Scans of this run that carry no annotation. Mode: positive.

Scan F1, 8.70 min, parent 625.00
1) 84.960  0.44
2) 201.046  0.46
3) 279.093  0.48
4) 298.347  0.27
5) 343.132  0.35
6) 423.199  0.30
7) 496.264  0.42
8) 511.251  1.00
9) 512.255  0.23
10) 584.315  0.32

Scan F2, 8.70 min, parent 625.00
1) 84.960  1.00
2) 100.076  0.27
3) 201.047  0.32
4) 279.094  0.35
5) 298.349  0.35
6) 343.133  0.22
7) 496.265  0.43
8) 496.768  0.26
9) 511.253  0.65
10) 584.319  0.21

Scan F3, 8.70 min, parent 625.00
1) 84.960  0.48
2) 201.047  0.45
3) 279.094  0.53
4) 298.347  0.72
5) 319.225  0.24
6) 343.130  0.25
7) 496.264  0.76
8) 496.767  0.40
9) 511.251  1.00
10) 606.331  0.30

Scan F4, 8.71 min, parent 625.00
1) 84.960  0.53
2) 201.047  0.55
3) 279.094  0.60
4) 298.348  0.83
5) 319.226  0.24
6) 496.263  0.67
7) 496.766  0.33
8) 511.252  1.00
9) 512.256  0.23
10) 606.329  0.27

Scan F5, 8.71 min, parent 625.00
1) 84.960  0.57
2) 201.047  0.57
3) 279.093  0.55
4) 298.347  0.71
5) 496.265  0.57
6) 496.765  0.28
7) 511.252  1.00
8) 512.256  0.22
9) 518.277  0.22
10) 606.330  0.32

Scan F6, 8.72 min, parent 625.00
1) 84.960  0.50
2) 201.047  0.45
3) 279.094  0.51
4) 298.347  0.48
5) 319.225  0.21
6) 496.264  0.31
7) 511.252  1.00
8) 518.278  0.38
9) 518.781  0.21
10) 606.331  0.29

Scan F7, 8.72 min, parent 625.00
1) 84.960  0.48
2) 201.046  0.49
3) 279.094  0.47
4) 298.347  0.28
5) 496.266  0.24
6) 511.251  1.00
7) 512.257  0.23
8) 518.277  0.55
9) 518.780  0.30
10) 606.329  0.25

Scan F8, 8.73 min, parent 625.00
1) 84.960  0.50
2) 201.046  0.44
3) 279.094  0.50
4) 319.225  0.21
5) 321.239  0.20
6) 423.199  0.26
7) 511.251  1.00
8) 512.255  0.22
9) 518.277  0.73
10) 518.779  0.39

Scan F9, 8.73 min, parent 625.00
1) 84.960  0.50
2) 100.076  0.21
3) 201.047  0.54
4) 279.094  0.54
5) 319.226  0.24
6) 334.153  0.22
7) 423.201  0.27
8) 511.252  1.00
9) 518.276  0.77
10) 518.779  0.44

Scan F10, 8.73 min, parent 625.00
1) 84.960  0.61
2) 201.046  0.59
3) 279.094  0.61
4) 319.226  0.26
5) 334.155  0.36
6) 423.199  0.28
7) 511.251  1.00
8) 518.278  0.89
9) 518.779  0.46
10) 540.290  0.26

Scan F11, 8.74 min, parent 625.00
1) 84.960  0.84
2) 201.047  0.72
3) 279.095  0.88
4) 319.225  0.38
5) 334.155  0.45
6) 511.251  1.00
7) 518.276  0.84
8) 518.778  0.43
9) 540.290  0.65
10) 540.792  0.37

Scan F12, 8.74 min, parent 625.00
1) 84.960  0.87
2) 201.047  0.96
3) 279.094  0.91
4) 319.225  0.43
5) 321.240  0.37
6) 334.154  0.43
7) 511.251  0.89
8) 518.276  0.58
9) 540.290  1.00
10) 540.792  0.63

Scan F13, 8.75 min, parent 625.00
1) 84.960  0.71
2) 201.047  0.68
3) 279.094  0.68
4) 319.226  0.37
5) 321.240  0.31
6) 334.156  0.25
7) 511.252  0.50
8) 518.278  0.27
9) 540.291  1.00
10) 540.791  0.55

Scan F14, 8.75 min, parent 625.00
1) 84.960  0.65
2) 105.071  0.21
3) 201.047  0.60
4) 279.094  0.63
5) 319.226  0.31
6) 321.241  0.25
7) 335.219  0.20
8) 511.253  0.46
9) 540.290  1.00
10) 540.791  0.58

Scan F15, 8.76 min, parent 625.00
1) 84.960  0.75
2) 100.075  0.23
3) 201.047  0.66
4) 279.093  0.61
5) 319.225  0.35
6) 321.238  0.27
7) 511.252  0.49
8) 540.290  1.00
9) 540.792  0.53
10) 562.305  0.29

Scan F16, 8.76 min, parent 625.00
1) 84.960  0.85
2) 187.112  0.43
3) 201.047  0.80
4) 249.185  0.45
5) 279.094  0.81
6) 319.225  0.43
7) 511.251  0.80
8) 540.290  1.00
9) 540.792  0.57
10) 562.301  0.61

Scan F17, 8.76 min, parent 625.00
1) 84.960  0.90
2) 187.112  0.69
3) 201.047  0.89
4) 249.185  0.80
5) 279.094  0.94
6) 321.241  0.45
7) 511.252  1.00
8) 540.289  0.64
9) 562.302  0.96
10) 562.804  0.52

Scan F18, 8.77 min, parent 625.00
1) 84.960  0.78
2) 187.112  0.68
3) 201.047  0.81
4) 249.185  0.93
5) 279.094  0.73
6) 319.225  0.43
7) 321.183  0.42
8) 511.251  0.85
9) 562.302  1.00
10) 562.804  0.69

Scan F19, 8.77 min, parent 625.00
1) 84.960  0.62
2) 187.112  0.53
3) 201.046  0.51
4) 249.185  1.00
5) 279.093  0.58
6) 319.225  0.32
7) 321.182  0.42
8) 511.251  0.65
9) 562.302  0.87
10) 562.805  0.47

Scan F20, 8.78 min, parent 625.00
1) 84.960  0.56
2) 187.112  0.42
3) 201.047  0.59
4) 249.185  1.00
5) 279.094  0.59
6) 319.226  0.30
7) 321.183  0.62
8) 511.252  0.56
9) 562.303  0.75
10) 562.804  0.39

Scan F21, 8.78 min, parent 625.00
1) 84.960  0.57
2) 201.047  0.55
3) 211.113  0.30
4) 249.185  1.00
5) 279.094  0.58
6) 321.182  0.66
7) 511.251  0.36
8) 562.303  0.55
9) 562.804  0.32
10) 584.317  0.39

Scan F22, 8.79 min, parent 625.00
1) 84.960  0.75
2) 201.046  0.65
3) 211.113  0.47
4) 249.185  0.97
5) 269.191  0.68
6) 279.094  0.72
7) 321.183  1.00
8) 562.302  0.46
9) 584.317  0.68
10) 584.817  0.41

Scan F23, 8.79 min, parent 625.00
1) 84.960  0.57
2) 201.047  0.44
3) 249.186  0.56
4) 269.191  1.00
5) 279.093  0.55
6) 321.182  0.81
7) 337.177  0.43
8) 343.132  0.45
9) 584.316  0.64
10) 584.817  0.38

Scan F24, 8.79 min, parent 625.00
1) 84.960  0.37
2) 201.047  0.35
3) 269.190  1.00
4) 279.094  0.39
5) 297.186  0.24
6) 321.183  0.49
7) 337.177  0.49
8) 343.131  0.32
9) 584.315  0.41
10) 584.818  0.29

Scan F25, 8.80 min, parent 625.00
1) 84.960  0.25
2) 201.047  0.23
3) 269.191  1.00
4) 270.194  0.18
5) 279.094  0.25
6) 297.186  0.23
7) 321.183  0.29
8) 337.178  0.47
9) 343.132  0.24
10) 584.316  0.26

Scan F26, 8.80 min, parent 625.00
1) 84.960  0.19
2) 201.046  0.21
3) 269.190  1.00
4) 270.194  0.16
5) 279.094  0.26
6) 297.185  0.22
7) 321.183  0.17
8) 337.177  0.47
9) 343.131  0.19
10) 584.316  0.15

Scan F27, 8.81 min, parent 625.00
1) 84.960  0.22
2) 201.047  0.20
3) 269.191  1.00
4) 270.193  0.17
5) 279.094  0.21
6) 297.185  0.23
7) 337.178  0.51
8) 343.132  0.20
9) 511.251  0.17
10) 606.330  0.21

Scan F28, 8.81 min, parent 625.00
1) 84.960  0.25
2) 201.047  0.24
3) 269.191  1.00
4) 279.094  0.24
5) 297.185  0.23
6) 319.225  0.19
7) 337.178  0.46
8) 343.132  0.20
9) 511.252  0.24
10) 606.330  0.26

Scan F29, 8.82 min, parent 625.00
1) 84.960  0.31
2) 201.047  0.28
3) 269.191  1.00
4) 279.093  0.33
5) 297.185  0.20
6) 319.224  0.23
7) 337.177  0.44
8) 343.131  0.22
9) 511.251  0.40
10) 606.329  0.29

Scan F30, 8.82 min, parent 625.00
1) 84.960  0.52
2) 201.046  0.53
3) 269.191  1.00
4) 279.094  0.57
5) 319.225  0.45
6) 327.158  0.26
7) 337.179  0.51
8) 343.132  0.31
9) 511.251  0.78
10) 606.329  0.38

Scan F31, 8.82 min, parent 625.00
1) 84.960  0.60
2) 201.047  0.49
3) 269.191  0.60
4) 279.094  0.53
5) 319.224  0.45
6) 321.241  0.24
7) 327.157  0.38
8) 337.177  0.25
9) 511.252  1.00
10) 606.329  0.23

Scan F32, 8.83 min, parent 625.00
1) 84.960  0.50
2) 100.077  0.20
3) 201.047  0.50
4) 269.191  0.26
5) 279.094  0.55
6) 319.226  0.41
7) 321.242  0.23
8) 327.157  0.50
9) 511.252  1.00
10) 512.256  0.18

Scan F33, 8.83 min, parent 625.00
1) 84.960  0.58
2) 100.076  0.20
3) 143.086  0.16
4) 201.046  0.50
5) 279.094  0.61
6) 319.224  0.42
7) 321.242  0.23
8) 327.157  0.61
9) 511.252  1.00
10) 512.254  0.19

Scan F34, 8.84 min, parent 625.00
1) 84.960  0.55
2) 100.076  0.22
3) 143.086  0.17
4) 201.047  0.49
5) 279.094  0.55
6) 319.225  0.47
7) 321.240  0.23
8) 327.157  0.62
9) 511.252  1.00
10) 512.257  0.22

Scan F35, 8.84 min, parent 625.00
1) 84.960  0.72
2) 98.962  0.19
3) 100.076  0.27
4) 201.047  0.67
5) 279.094  0.68
6) 319.225  0.55
7) 321.241  0.32
8) 327.158  0.68
9) 511.251  1.00
10) 512.257  0.25

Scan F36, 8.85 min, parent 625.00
1) 84.960  0.81
2) 98.962  0.22
3) 100.076  0.28
4) 201.047  0.66
5) 279.094  0.72
6) 301.076  0.22
7) 319.225  0.57
8) 321.241  0.34
9) 327.157  0.59
10) 511.252  1.00

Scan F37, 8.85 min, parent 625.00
1) 84.960  0.86
2) 98.962  0.24
3) 100.077  0.35
4) 201.047  0.74
5) 279.094  0.85
6) 301.076  0.25
7) 319.226  0.58
8) 321.240  0.35
9) 327.158  0.60
10) 511.253  1.00

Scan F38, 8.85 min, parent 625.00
1) 84.960  0.78
2) 100.075  0.31
3) 201.046  0.72
4) 279.094  0.73
5) 301.075  0.26
6) 319.226  0.51
7) 321.241  0.35
8) 327.158  0.47
9) 511.252  1.00
10) 512.255  0.26

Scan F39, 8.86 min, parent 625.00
1) 84.960  0.68
2) 100.077  0.30
3) 201.047  0.59
4) 279.094  0.64
5) 301.076  0.23
6) 319.225  0.54
7) 321.240  0.32
8) 327.157  0.41
9) 387.272  0.29
10) 511.252  1.00

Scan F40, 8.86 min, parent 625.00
1) 84.960  0.68
2) 100.076  0.19
3) 201.047  0.57
4) 279.094  0.63
5) 319.224  0.47
6) 321.240  0.29
7) 327.157  0.46
8) 387.271  0.31
9) 511.251  1.00
10) 512.255  0.21

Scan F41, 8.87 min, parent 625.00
1) 84.960  0.55
2) 201.047  0.54
3) 279.094  0.54
4) 319.226  0.43
5) 321.241  0.28
6) 327.158  0.62
7) 387.273  0.26
8) 437.216  0.21
9) 511.252  1.00
10) 512.256  0.24

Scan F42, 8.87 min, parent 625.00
1) 84.960  0.51
2) 201.047  0.45
3) 279.094  0.51
4) 319.225  0.40
5) 321.239  0.27
6) 327.156  0.76
7) 387.272  0.22
8) 437.215  0.28
9) 511.251  1.00
10) 512.255  0.23

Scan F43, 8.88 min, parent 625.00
1) 84.960  0.51
2) 100.076  0.21
3) 201.046  0.51
4) 279.094  0.52
5) 283.263  0.39
6) 319.224  0.43
7) 321.240  0.30
8) 327.157  0.88
9) 437.215  0.33
10) 511.251  1.00

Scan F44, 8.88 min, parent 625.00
1) 84.960  0.34
2) 201.046  0.31
3) 279.094  0.34
4) 283.264  1.00
5) 319.225  0.28
6) 321.241  0.18
7) 327.157  0.67
8) 402.357  0.21
9) 437.214  0.26
10) 511.252  0.62

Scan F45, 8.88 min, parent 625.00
1) 84.960  0.16
2) 201.047  0.16
3) 279.094  0.15
4) 283.263  1.00
5) 284.267  0.18
6) 319.224  0.14
7) 327.157  0.33
8) 402.358  0.23
9) 437.215  0.12
10) 511.252  0.23

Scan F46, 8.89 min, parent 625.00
1) 84.960  0.09
2) 201.046  0.08
3) 279.094  0.08
4) 283.263  1.00
5) 284.267  0.18
6) 319.224  0.08
7) 327.157  0.19
8) 402.358  0.21
9) 437.214  0.07
10) 511.251  0.11

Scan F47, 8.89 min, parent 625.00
1) 84.960  0.07
2) 201.046  0.06
3) 279.094  0.07
4) 283.263  1.00
5) 284.267  0.20
6) 319.225  0.07
7) 327.157  0.13
8) 402.358  0.23
9) 437.215  0.06
10) 511.252  0.08

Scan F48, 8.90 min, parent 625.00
1) 84.960  0.06
2) 201.047  0.06
3) 279.094  0.07
4) 283.264  1.00
5) 284.267  0.19
6) 319.224  0.06
7) 327.157  0.10
8) 402.358  0.23
9) 403.361  0.05
10) 511.251  0.07

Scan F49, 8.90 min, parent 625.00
1) 84.960  0.07
2) 201.046  0.07
3) 279.093  0.08
4) 283.263  1.00
5) 284.267  0.19
6) 319.225  0.07
7) 327.157  0.10
8) 402.358  0.23
9) 403.361  0.05
10) 511.252  0.09

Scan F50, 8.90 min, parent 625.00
1) 84.960  0.11
2) 201.047  0.09
3) 279.094  0.10
4) 283.264  1.00
5) 284.267  0.20
6) 319.225  0.08
7) 327.157  0.11
8) 402.358  0.23
9) 403.362  0.05
10) 511.252  0.12

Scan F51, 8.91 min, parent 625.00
1) 84.960  0.30
2) 201.046  0.37
3) 270.316  0.17
4) 279.094  0.38
5) 283.264  1.00
6) 284.267  0.16
7) 319.224  0.24
8) 367.153  0.14
9) 402.358  0.21
10) 511.252  0.37

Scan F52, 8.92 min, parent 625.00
1) 84.960  0.53
2) 100.077  0.21
3) 201.047  0.47
4) 270.316  0.36
5) 279.093  0.55
6) 283.263  1.00
7) 319.225  0.49
8) 321.239  0.24
9) 367.153  0.31
10) 511.252  0.61

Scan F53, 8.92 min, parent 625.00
1) 84.960  0.99
2) 201.047  0.84
3) 270.316  0.71
4) 279.094  0.98
5) 283.264  0.94
6) 319.225  0.94
7) 321.240  0.46
8) 367.151  0.41
9) 431.298  0.43
10) 511.252  1.00

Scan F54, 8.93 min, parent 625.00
1) 84.960  0.93
2) 100.076  0.40
3) 201.047  1.00
4) 270.316  0.59
5) 279.094  0.94
6) 283.264  0.50
7) 319.224  0.86
8) 321.239  0.44
9) 327.078  0.41
10) 511.251  0.72

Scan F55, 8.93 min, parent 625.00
1) 84.960  0.87
2) 100.076  0.38
3) 201.047  0.97
4) 270.316  0.53
5) 279.093  1.00
6) 283.265  0.34
7) 319.224  0.79
8) 321.240  0.46
9) 327.079  0.44
10) 511.252  0.68

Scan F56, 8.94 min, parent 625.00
1) 84.960  1.00
2) 100.076  0.33
3) 201.047  0.96
4) 270.315  0.39
5) 279.093  0.99
6) 319.225  0.88
7) 321.240  0.44
8) 327.078  0.42
9) 337.178  0.66
10) 511.252  0.70

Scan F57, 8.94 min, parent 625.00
1) 84.960  0.75
2) 100.076  0.28
3) 201.047  0.67
4) 279.093  0.67
5) 283.264  0.23
6) 301.076  0.22
7) 319.224  0.62
8) 321.240  0.34
9) 337.178  1.00
10) 511.251  0.46

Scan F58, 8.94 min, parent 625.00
1) 84.960  0.32
2) 100.076  0.13
3) 201.047  0.29
4) 279.094  0.35
5) 283.264  0.13
6) 319.224  0.28
7) 321.240  0.17
8) 337.178  1.00
9) 338.181  0.19
10) 511.253  0.20

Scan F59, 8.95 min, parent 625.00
1) 84.960  0.19
2) 201.046  0.16
3) 279.094  0.19
4) 319.167  0.09
5) 319.224  0.16
6) 321.240  0.08
7) 337.178  1.00
8) 338.182  0.20
9) 439.229  0.09
10) 511.254  0.12

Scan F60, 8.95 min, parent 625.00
1) 84.960  0.12
2) 189.092  0.06
3) 201.047  0.13
4) 279.094  0.13
5) 285.185  0.07
6) 319.226  0.11
7) 337.178  1.00
8) 338.182  0.21
9) 439.231  0.11
10) 511.251  0.06

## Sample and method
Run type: pooled QC
Method: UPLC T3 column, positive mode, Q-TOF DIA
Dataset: CoverCrop RootExudates LCMS/MS DIA
